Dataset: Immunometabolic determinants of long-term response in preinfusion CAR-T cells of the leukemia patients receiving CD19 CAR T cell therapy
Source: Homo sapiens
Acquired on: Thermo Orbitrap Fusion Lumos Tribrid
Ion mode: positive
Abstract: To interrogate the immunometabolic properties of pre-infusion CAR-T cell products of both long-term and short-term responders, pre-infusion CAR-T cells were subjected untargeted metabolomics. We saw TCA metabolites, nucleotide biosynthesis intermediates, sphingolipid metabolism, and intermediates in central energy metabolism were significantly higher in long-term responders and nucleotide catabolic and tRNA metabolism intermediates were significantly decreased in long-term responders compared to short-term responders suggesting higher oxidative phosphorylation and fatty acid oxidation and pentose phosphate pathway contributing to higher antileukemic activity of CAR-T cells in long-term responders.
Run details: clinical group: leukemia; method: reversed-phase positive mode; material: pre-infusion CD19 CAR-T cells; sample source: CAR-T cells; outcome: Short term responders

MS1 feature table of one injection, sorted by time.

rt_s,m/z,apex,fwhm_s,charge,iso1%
28,118.0862,1.4e6,7,-,-
28,155.0452,2.1e5,49,-,-
28,187.0714,1.9e5,45,-,-
28,163.0501,1.7e5,46,-,-
29,124.0757,1.8e5,47,-,-
30,124.0393,9.2e5,30,-,-
30,113.0596,6.6e5,25,-,-
30,125.0363,6.3e5,11,-,-
30,123.1168,6.2e5,3,-,-
30,447.1180,5.6e5,52,-,-
30,186.0763,1.7e5,48,-,-
31,131.0522,9.3e5,5,-,-
31,129.0658,8.4e5,9,-,-
31,257.1932,4.1e5,47,-,-
31,179.1067,2.3e5,48,-,-
31,171.1199,1.7e5,42,-,-
31,390.1122,3.0e5,33,-,-
33,145.1336,3.3e5,47,-,-
33,169.0971,2.3e5,41,-,-
33,504.1081,1.9e5,37,-,-
34,127.0866,1.3e6,5,-,-
34,130.0498,9.5e5,14,-,-
34,113.1072,9.4e5,6,-,-
34,173.1284,9.0e5,47,-,-
34,125.0709,5.3e5,50,-,-
34,114.0549,9.9e5,7,-,-
34,125.0363,6.6e5,5,-,-
35,123.1168,6.2e5,4,-,-
36,109.1011,8.6e5,21,-,-
36,131.0522,8.4e5,4,-,-
36,113.0345,1.0e6,23,-,-
36,129.0658,8.1e5,4,-,-
36,113.0709,7.6e5,37,-,-
37,137.1324,1.2e6,7,-,-
37,371.1290,4.7e5,51,-,-
37,143.0339,3.4e5,44,-,-
37,473.4406,2.3e5,30,-,-
37,202.0887,2.1e5,17,-,-
37,178.2848,3.9e5,11,-,-
38,127.0753,7.9e5,3,-,-
38,123.1168,6.1e5,6,-,-
38,143.1179,1.7e5,48,-,-
39,157.0971,7.3e5,51,-,-
39,371.0793,3.6e5,51,-,-
39,159.0652,2.6e5,48,-,-
39,129.0909,6.9e5,19,-,-
39,137.0708,2.5e5,15,-,-
39,594.1582,1.9e5,22,-,-
40,125.0363,6.3e5,6,-,-
40,127.0866,1.3e6,18,-,-
40,114.0549,1.0e6,5,-,-
40,115.0865,7.8e5,4,-,-
40,161.0920,2.3e5,48,-,-
41,117.0546,2.5e5,50,-,-
41,160.1161,2.4e5,46,-,-
42,137.1324,1.2e6,8,-,-
42,224.0683,2.4e5,4,-,-
43,113.1072,9.5e5,13,-,-
43,129.0658,8.5e5,10,-,-
43,123.1168,5.5e5,12,-,-
43,114.0549,9.3e5,5,-,-
43,127.0754,6.5e5,15,-,-
44,255.2319,1.9e5,49,-,-
45,130.0167,1.2e6,2,-,-
45,229.0016,4.7e5,52,-,-
45,122.0964,1.9e5,14,-,-
46,400.9389,2.3e5,5,-,-
46,241.9997,1.4e6,5,-,-
46,223.9891,1.2e6,5,1,18
46,107.0008,8.8e5,6,-,-
46,152.0360,8.5e5,5,-,-
46,216.9506,8.4e5,4,-,-
46,100.0243,8.2e5,7,-,-
46,143.9968,7.9e5,5,-,-
46,146.1653,7.6e5,2,-,-
46,102.9703,7.4e5,7,-,-
46,220.9813,6.4e5,6,-,-
46,219.9846,6.2e5,5,-,-
46,142.0349,5.1e5,5,-,-
46,286.9584,4.6e5,4,-,-
46,243.9971,4.4e5,5,-,-
46,147.0251,4.3e5,5,-,-
46,132.0141,3.7e5,5,-,-
46,123.0403,2.8e5,5,-,-
46,239.9667,2.7e5,6,-,-
46,170.0298,2.6e5,6,-,-
46,132.1212,2.6e5,48,-,-
46,288.9558,2.4e5,4,-,-
46,159.0138,2.3e5,5,-,-
46,261.0054,2.1e5,3,-,-
46,184.9697,2.0e5,5,-,-
46,174.0248,1.9e5,4,-,-
46,167.0127,1.7e5,4,-,-
47,115.0114,3.6e5,5,-,-
47,286.9890,2.3e5,48,-,-
47,232.9230,2.2e5,6,-,-
48,371.1235,3.3e5,50,-,-
48,129.0144,1.8e5,5,-,-
48,102.0219,1.7e5,4,-,-
49,129.0225,8.1e5,5,-,-
49,158.0028,6.3e5,3,-,-
49,134.9957,5.1e5,5,-,-
49,111.0119,4.7e5,5,-,-
49,133.9989,4.6e5,5,-,-
49,114.9875,4.1e5,5,-,-
49,151.0088,3.8e5,5,-,-
49,169.0458,3.3e5,4,-,-
49,130.0079,2.9e5,7,-,-
49,147.0139,2.6e5,5,-,-
49,130.0233,2.3e5,5,-,-
49,114.0035,2.2e5,6,-,-
49,182.9025,1.9e5,4,-,-
49,113.0345,9.1e5,10,-,-
49,115.0865,8.7e5,13,-,-
49,172.0090,2.5e5,5,-,-
49,128.0342,2.2e5,50,-,-
49,120.9808,2.0e5,5,-,-
49,371.0657,1.8e5,9,-,-
50,125.0364,6.2e5,8,-,-
52,793.8480,1.4e6,3,1,71
52,764.8336,1.1e6,3,-,-
52,424.8963,1.1e6,3,-,-
52,862.8369,1.1e6,2,-,-
52,691.8668,1.0e6,3,-,-
52,628.8583,1.0e6,3,-,-
52,726.8619,9.4e5,2,-,-
52,832.8209,9.1e5,2,-,-
52,696.8458,8.8e5,3,-,-
52,658.8744,8.7e5,2,-,-
52,492.8839,8.1e5,3,-,-
52,560.8713,8.0e5,3,-,-
52,590.8875,6.8e5,2,-,-
52,356.9089,6.7e5,3,-,-
52,220.9347,5.0e5,4,-,-
52,725.8605,1.1e6,2,-,-
52,657.8731,8.7e5,3,-,-
53,1065.7963,9.7e5,3,-,-
53,1040.7897,4.4e5,3,-,-
53,1167.7764,3.8e5,2,-,-
53,1107.7777,3.8e5,2,-,-
53,140.0681,8.5e5,4,-,-
53,1133.7846,6.3e5,3,-,-
54,1382.7344,1.1e6,3,-,-
54,281.1908,1.0e6,6,-,-
54,1070.7873,7.6e5,2,1,57
54,165.0521,5.3e5,5,-,-
54,496.8859,5.3e5,2,-,-
54,609.3715,5.2e5,2,-,-
54,1201.7710,4.6e5,3,-,-
54,616.8567,4.0e5,2,-,-
54,1269.7572,3.7e5,3,-,-
54,667.8621,3.4e5,3,-,-
55,601.3848,1.1e6,3,-,-
55,574.8760,1.1e6,3,-,-
55,195.0993,9.1e5,5,-,-
55,153.0522,8.9e5,6,-,-
55,181.0837,8.4e5,5,-,-
55,292.9235,8.0e5,2,-,-
55,193.1200,8.0e5,5,-,-
55,181.0948,7.5e5,5,-,-
55,700.8486,7.4e5,3,-,-
55,1048.1247,7.2e5,3,-,-
55,156.9484,7.1e5,3,-,-
55,428.8984,6.4e5,3,-,-
55,564.8733,6.3e5,3,-,-
55,165.0887,6.2e5,6,-,-
55,140.0319,5.7e5,3,-,-
55,237.1463,5.6e5,6,-,-
55,153.0271,4.8e5,4,-,-
55,207.0991,4.8e5,6,-,-
55,632.8612,4.7e5,3,-,-
55,130.0862,3.0e5,9,-,-
55,1058.7744,1.3e6,3,-,-
55,467.1023,1.3e6,6,1,38
55,643.3656,1.3e6,2,-,-
55,1280.7544,1.2e6,3,-,-
55,684.8441,1.2e6,3,-,-
55,1348.7413,1.1e6,3,-,-
55,1111.2889,1.1e6,3,-,-
55,1152.7682,1.1e6,3,-,-
55,813.3339,1.0e6,3,2,70
55,983.3013,9.3e5,2,-,-
55,711.3528,9.1e5,3,2,70
55,1213.2692,8.9e5,3,-,-
55,677.3588,8.2e5,3,2,101
55,997.4756,7.8e5,3,-,-
55,779.8392,7.8e5,3,-,-
55,235.1306,7.6e5,6,-,-
55,1450.7231,7.4e5,3,-,-
55,949.3082,7.0e5,4,-,-
55,1017.2947,6.7e5,3,-,-
55,1179.7763,6.5e5,3,-,-
55,179.1044,6.4e5,5,-,-
55,1088.1252,6.4e5,3,-,-
55,952.1505,6.3e5,2,-,-
55,348.9902,5.9e5,6,-,-
55,1051.2889,5.5e5,3,-,-
55,179.0680,5.5e5,5,-,-
55,1356.7284,5.5e5,3,-,-
55,1416.7280,5.1e5,3,-,-
